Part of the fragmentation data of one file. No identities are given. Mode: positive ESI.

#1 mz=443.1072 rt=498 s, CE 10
strong (>30%): 443.1071
medium (5-30%): 311.0514
weak (<5%): 320.0567 375.0807 384.0862 392.0949 434.1013 435.0955

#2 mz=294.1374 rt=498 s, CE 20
strong (>30%): 77.0059 94.0325 271.0119
medium (5-30%): 161.0651 253.0007 271.0486
weak (<5%): 88.0396 153.9994 209.0113 210.9905 250.0456 251.0441 251.8994 253.0398 269.9100 276.0518 281.0077 289.0603

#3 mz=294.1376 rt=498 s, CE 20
strong (>30%): 77.0059 94.0325 161.0652
medium (5-30%): 74.0412 88.0395 178.2150 202.0177 223.9044 235.0243 251.8995 269.9107 270.8701 271.0497 276.0516 277.0487 288.8807 289.0602 289.8784

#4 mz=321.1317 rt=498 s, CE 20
strong (>30%): 321.1321
medium (5-30%): 156.9911 247.0382 259.0757 277.0490
weak (<5%): 157.9987 175.0016 218.0117 232.0276 233.0703 234.0431 249.0538 275.0487 277.0988 278.0469 280.0478 293.0594 295.0593

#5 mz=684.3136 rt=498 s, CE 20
strong (>30%): 420.2021

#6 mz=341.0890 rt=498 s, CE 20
strong (>30%): 165.0548 341.0921
medium (5-30%): 165.0908 202.0169 253.0376 297.0659 297.1125 300.0517 318.0630 323.1030
weak (<5%): 122.0271 141.0182 192.0658 202.0499 209.0115 249.0752 277.0478 315.0407

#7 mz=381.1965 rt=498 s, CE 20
strong (>30%): 117.0853 277.0485 278.0463
medium (5-30%): 249.0536 295.0592 296.0569
weak (<5%): 114.0661 130.0499 156.9909 178.2218 194.0013 205.0473 247.0376 263.0691 265.1186 281.1083 340.1124 358.1231

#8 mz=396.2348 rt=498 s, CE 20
strong (>30%): 114.0666
medium (5-30%): 221.0807
weak (<5%): 51.9226 100.0085 119.9487 171.0768 219.0802 220.0972 221.0926 224.0959 247.0755 268.8649 318.0953 377.0444

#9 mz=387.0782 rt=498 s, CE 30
strong (>30%): 260.0398 283.0559 301.0665
medium (5-30%): 144.0810 181.9929 211.0967 242.0291 259.0756 277.0862 327.0457 345.0563
weak (<5%): 91.0544 225.0462 227.0144 269.0363 281.0404 287.1241 299.0510

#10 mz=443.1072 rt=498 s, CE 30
strong (>30%): 302.0461 311.0514
medium (5-30%): 244.0187 259.0754 288.0485 289.0567 297.0539 320.0567
weak (<5%): 230.0213 239.0263 243.0252 252.0305 253.0241 256.0370 275.0479 277.0479 277.0857 293.0408

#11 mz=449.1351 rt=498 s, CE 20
strong (>30%): 259.0755 405.1446 449.1290
medium (5-30%): 277.0866 303.0649 321.0760 387.1329 388.1187 431.1227 432.1081
weak (<5%): 130.0500 203.0340 273.1228 275.0475 316.0555 317.0526 334.1079 421.0005

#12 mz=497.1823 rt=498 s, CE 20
strong (>30%): 497.1819
medium (5-30%): 233.0698
weak (<5%): 57.9779 151.8157 167.0449 176.8593 182.0502 224.8293 234.2652 251.0805 277.0488 278.0469 347.3426 380.3832 413.7384 449.2296 469.0637 479.1702

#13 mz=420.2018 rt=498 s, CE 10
strong (>30%): 420.2016

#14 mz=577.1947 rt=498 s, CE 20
strong (>30%): 326.0138 335.0679
medium (5-30%): 355.0699 370.0034
weak (<5%): 129.1022 176.1580 204.1013 239.9628 243.1345 257.9727 265.1142 327.0124 369.0041 376.1735 436.5115

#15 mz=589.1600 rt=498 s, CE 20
strong (>30%): 589.1592
medium (5-30%): 130.0919 136.0881 173.2006 281.0424 284.0682 287.1014 305.1580 309.0815 343.0591 351.9484 413.0826 417.8340 530.8617 545.1670
weak (<5%): 150.8870 517.3439 580.9031

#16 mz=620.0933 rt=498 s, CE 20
strong (>30%): 620.0923
medium (5-30%): 419.0511
weak (<5%): 105.0305 202.0449 224.0269 420.0537 425.0688 437.0617 441.0019 441.1051 441.5028 442.0005 442.5009 444.1319 459.0440 477.0548 600.0871 618.0973

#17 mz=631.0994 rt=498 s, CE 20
strong (>30%): 277.0483 366.9894
medium (5-30%): 265.1181 279.0433 295.0048 295.0592 321.0378 322.9994 324.9782
weak (<5%): 130.0499 247.1073 269.9729 276.0412 278.0463 279.9579 309.0821 339.0494 489.5203

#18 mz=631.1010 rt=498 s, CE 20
strong (>30%): 277.0490 366.9901
medium (5-30%): 278.0466 279.0446 295.0057 295.0583 321.0384 322.9999
weak (<5%): 155.1702 242.1516 247.1076 265.1191 287.1003 295.8571 323.0342 339.0491 424.1519 484.9752

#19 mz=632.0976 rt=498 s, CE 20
strong (>30%): 278.0461 323.9977 367.9890
medium (5-30%): 265.1185 277.0484 296.0568 322.0361 366.9884 459.0654
weak (<5%): 221.1290 279.0440 287.1002 295.0048 296.0041 321.0377 342.0075 499.5245 588.1113

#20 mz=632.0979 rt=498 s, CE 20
strong (>30%): 278.0459 323.9974 367.9886
medium (5-30%): 130.0497 265.1179 277.0477 287.0993 296.0570 322.0354 366.9895 459.0647 500.0252
weak (<5%): 178.2265 279.0439 295.0041 342.0066 491.0195 503.0551

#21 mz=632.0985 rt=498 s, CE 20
strong (>30%): 278.0460 323.9975 367.9897
medium (5-30%): 130.0496 265.1181 277.0477 296.0568 322.0359 366.9890 378.0508 459.0658
weak (<5%): 129.0655 247.1077 287.1004 342.0082 368.1140 385.9974 490.5202

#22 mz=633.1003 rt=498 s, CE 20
strong (>30%): 275.0478 278.0466 279.0446 324.9952 368.9850
medium (5-30%): 178.2244 265.1181 277.0485 293.0587 296.9999 319.0375 323.0357 323.9976 367.9896 395.0698 439.0595 457.0697 499.0809

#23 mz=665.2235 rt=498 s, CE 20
strong (>30%): 401.1119 489.1907 567.1758
medium (5-30%): 178.2259 259.0754 287.1001 321.0759 401.0314 419.1231 489.1510 623.0538 665.2231
weak (<5%): 147.1838 177.1922 277.0862 309.0821 313.0964 657.2483

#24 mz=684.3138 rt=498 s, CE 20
strong (>30%): 420.2028
medium (5-30%): 178.2276
weak (<5%): 59.0674 72.0206 131.1645 157.1863 159.0442 215.9318 287.1014 309.0830 319.0699 319.6555 383.3469 386.2448 420.1695 451.4276 542.1497 652.7997

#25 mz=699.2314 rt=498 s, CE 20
strong (>30%): 435.1207
weak (<5%): 52.0822 167.8665 253.2819 265.1174 271.1900 300.8142 303.0642 330.6822 354.7695 371.6928 389.7969 434.0767 532.0172 543.7470 630.6651 639.3679 694.4115

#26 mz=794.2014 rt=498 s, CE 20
strong (>30%): 567.1765
medium (5-30%): 178.2286 259.0757 287.0997 288.1050 303.0654 309.0815 321.0760 339.0872 344.1282 450.1341 479.1977 523.1884 530.0899
weak (<5%): 109.0674 473.0695 606.1057 685.8104

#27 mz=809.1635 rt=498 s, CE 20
strong (>30%): 567.1761
medium (5-30%): 259.0750 287.1005 321.0756 344.1281 465.0951 479.1967 523.1860 545.0533
weak (<5%): 134.8306 277.0859 286.1393 288.1029 377.1169 395.1280 462.1701 567.2269 568.1769

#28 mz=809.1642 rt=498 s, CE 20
strong (>30%): 567.1759
medium (5-30%): 259.0754 287.1007 321.0753 344.1282 465.0920 479.1970 523.1868 545.0544
weak (<5%): 277.0856 286.1405 361.1214 377.1143 431.1230 462.1710 464.1122 568.1807 615.0087

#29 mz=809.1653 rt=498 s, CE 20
strong (>30%): 567.1766
medium (5-30%): 259.0754 277.0859 287.1004 309.0824 321.0748 344.1286 465.0991 479.1983 523.1870 545.0541 568.1788
weak (<5%): 377.1184 402.0194 421.1100 567.0991 783.8715 802.1457

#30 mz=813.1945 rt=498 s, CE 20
strong (>30%): 549.0861
medium (5-30%): 469.1289
weak (<5%): 64.9885 159.0110 206.1089 259.0765 265.1188 273.8607 303.0657 314.8023 321.0768 322.9188 323.7932 339.0875 382.0890 479.4796 488.3900 768.9836

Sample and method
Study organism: Homo sapiens
Dataset: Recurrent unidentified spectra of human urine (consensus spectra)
